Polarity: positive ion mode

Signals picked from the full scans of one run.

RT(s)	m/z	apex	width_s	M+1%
774	124.964	7.1e0	5	-
774	143.961	4.9e1	28	-
774	158.960	4.4e1	12	-
774	125.965	1.4e1	5	-
774	146.979	6.1e0	6	-
775	158.964	3.7e1	5	-
775	509.274	1.6e1	4	-
775	159.968	1.0e1	8	-
775	100.958	1.0e1	3	-
776	101.072	1.2e1	5	-
776	141.957	3.5e1	3	-
776	156.988	1.5e1	3	-
776	144.988	1.3e1	3	-
776	114.016	8.1e0	7	-
777	286.911	1.0e1	5	-
777	149.956	6.1e0	4	-
777	141.988	3.2e1	3	-
778	126.969	6.2e0	5	-
778	429.312	2.2e1	4	-
778	117.958	1.6e1	14	-
778	245.878	1.0e1	3	-
779	140.992	3.9e1	6	-
779	113.017	2.8e1	14	-
779	138.977	1.4e1	4	-
779	319.286	6.1e0	6	-
779	130.006	6.1e0	8	-
779	101.007	9.1e0	6	-
780	385.286	2.6e1	5	-
780	165.979	1.1e1	6	-
780	182.966	3.8e1	12	-
780	142.993	1.7e1	5	-
780	341.274	1.3e1	4	-
781	465.720	1.0e1	4	-
781	184.988	4.7e1	3	-
781	101.505	9.1e0	8	-
781	125.963	9.0e0	5	-
781	468.391	8.1e0	3	-
782	140.997	3.3e1	12	-
782	156.992	1.5e1	5	-
782	711.465	1.4e1	4	-
783	100.012	1.9e1	21	-
784	158.964	3.4e1	7	-
785	154.967	1.7e1	5	-
785	110.015	2.4e1	5	-
785	429.314	1.6e1	6	-
785	146.983	8.1e0	6	-
786	364.331	1.6e1	4	-
786	101.072	1.5e1	5	-
786	130.968	1.3e1	10	-
787	140.949	7.1e0	4	-
787	243.889	2.9e1	7	-
788	184.987	4.9e1	4	-
788	115.966	3.4e1	6	-
788	531.400	2.9e1	9	-
788	286.900	8.1e0	4	-
788	223.989	1.9e1	5	-
788	117.961	1.1e1	4	-
789	158.960	2.7e1	3	-
789	138.971	6.9e0	6	-
789	165.983	1.8e1	7	-
789	157.995	1.3e1	5	-
790	117.954	7.5e0	3	-
790	101.008	1.4e1	6	-
790	245.883	1.4e1	3	-
791	145.952	1.5e1	5	-
791	125.964	1.0e1	4	-
791	353.265	8.1e0	4	-
791	130.007	9.1e0	4	-
792	158.967	3.6e1	8	-
792	113.962	2.8e1	8	-
792	473.367	7.1e0	4	-
793	256.913	1.4e1	3	-
794	101.509	9.5e0	9	-
794	100.961	9.1e0	5	-
795	112.514	2.6e1	7	-
795	144.978	1.0e1	5	-
795	195.989	9.1e0	5	-
795	140.996	3.5e1	4	-
796	154.966	1.6e1	7	-
796	138.976	1.2e1	6	-
797	142.989	1.7e1	5	-
797	531.387	1.3e1	6	-
797	532.372	8.1e0	5	-
797	435.236	8.1e0	2	-
798	141.981	3.7e1	5	-
798	158.002	1.9e1	7	-
798	111.978	8.1e0	9	-
798	101.006	8.1e0	5	-
798	100.956	7.1e0	12	-
799	113.966	3.3e1	14	-
799	114.015	7.1e0	4	-
800	285.913	8.1e0	3	-
801	130.008	1.1e1	4	-
802	182.959	2.2e1	5	-
802	366.365	2.4e1	5	-
802	144.983	1.3e1	5	-
802	417.245	1.1e1	5	-
803	101.507	1.2e1	3	-
803	117.963	1.2e1	8	-
804	140.999	3.5e1	8	-
804	284.908	1.7e1	8	-
804	100.956	7.1e0	12	-
805	115.967	3.4e1	16	-
805	124.963	9.1e0	4	-
805	241.885	2.8e1	4	-
805	101.073	1.6e1	20	-
805	130.964	7.1e0	5	-
806	223.991	2.5e1	5	-
806	263.242	8.1e0	4	-
807	158.961	2.6e1	3	-
807	128.950	1.2e1	8	-
807	101.507	1.2e1	7	-
808	243.884	3.4e1	8	-
808	102.127	7.6e0	4	-
808	313.912	1.2e1	3	-
809	115.963	2.7e1	4	-
809	526.427	9.1e0	5	-
809	141.983	4.4e1	7	-
809	110.020	2.3e1	11	-
809	101.007	1.2e1	3	-
810	140.995	4.1e1	6	-
810	157.999	1.2e1	5	-
810	128.946	1.0e1	5	-
810	570.425	8.1e0	4	-
810	100.968	6.1e0	5	-
812	241.884	2.1e1	8	-
812	111.118	7.1e0	6	-
812	130.965	6.1e0	5	-
812	128.957	1.5e1	4	-
812	137.965	1.1e1	12	-
812	424.365	1.0e1	4	-
813	284.908	1.9e1	7	-
813	101.070	1.2e1	4	-
814	158.961	2.6e1	4	-
814	483.268	2.1e1	10	-
814	142.991	1.8e1	3	-
815	183.960	9.1e0	3	-
815	201.985	8.1e0	3	-
815	102.506	6.1e0	2	-
815	182.965	2.9e1	5	-
815	167.985	9.1e0	6	-
816	185.990	1.1e1	3	-
816	465.261	4.8e1	16	-
816	245.879	1.8e1	5	-
816	101.009	1.1e1	7	-
817	539.188	3.7e1	13	-
817	110.020	2.4e1	3	-
817	302.977	1.9e1	5	-
817	394.337	8.1e0	4	-
818	125.968	1.3e1	10	-
818	145.953	2.3e1	5	-
818	270.089	1.8e1	4	-
818	138.978	1.0e1	7	-
818	540.172	8.7e0	4	-
818	536.183	7.1e0	6	-
819	142.999	1.7e1	6	-
819	158.005	1.0e1	5	-
819	113.513	7.1e0	4	-
819	141.978	4.4e1	5	-
819	290.612	1.5e1	6	-
819	438.398	1.1e1	4	-
819	640.150	7.1e0	4	-
820	110.018	2.9e1	22	-
820	154.974	1.9e1	7	-
821	337.270	1.5e1	3	-
821	223.985	1.8e1	4	-
822	140.998	3.5e1	11	-
822	878.622	1.1e1	8	-
822	158.963	2.9e1	5	-
823	243.887	4.2e1	10	-
823	483.270	2.5e1	5	-
823	140.994	3.6e1	3	-
823	112.516	3.5e1	30	-
823	244.883	8.1e0	3	-
824	115.966	3.2e1	33	-
824	145.958	2.6e1	10	-
824	165.990	2.1e1	6	-
824	834.605	1.6e1	8	-
825	556.446	8.1e0	9	-
825	130.963	6.1e0	7	-
826	422.379	1.2e1	6	-
827	153.959	1.2e1	6	-
827	337.271	1.1e1	4	-
828	112.519	3.0e1	5	-
828	140.958	1.2e1	5	-
828	340.361	3.6e1	10	-
828	512.421	1.3e1	3	-
829	340.355	3.3e1	12	-
829	101.008	1.2e1	5	-
829	128.952	7.1e0	6	-
830	165.990	2.2e1	3	-
830	138.976	1.4e1	9	-
830	256.915	1.4e1	4	-
830	140.998	4.5e1	9	-
830	142.994	1.7e1	2	-
830	313.894	8.1e0	4	-
830	149.024	6.1e0	6	-
831	286.907	1.0e1	5	-
831	110.518	7.1e0	4	-
831	100.011	1.8e1	37	-
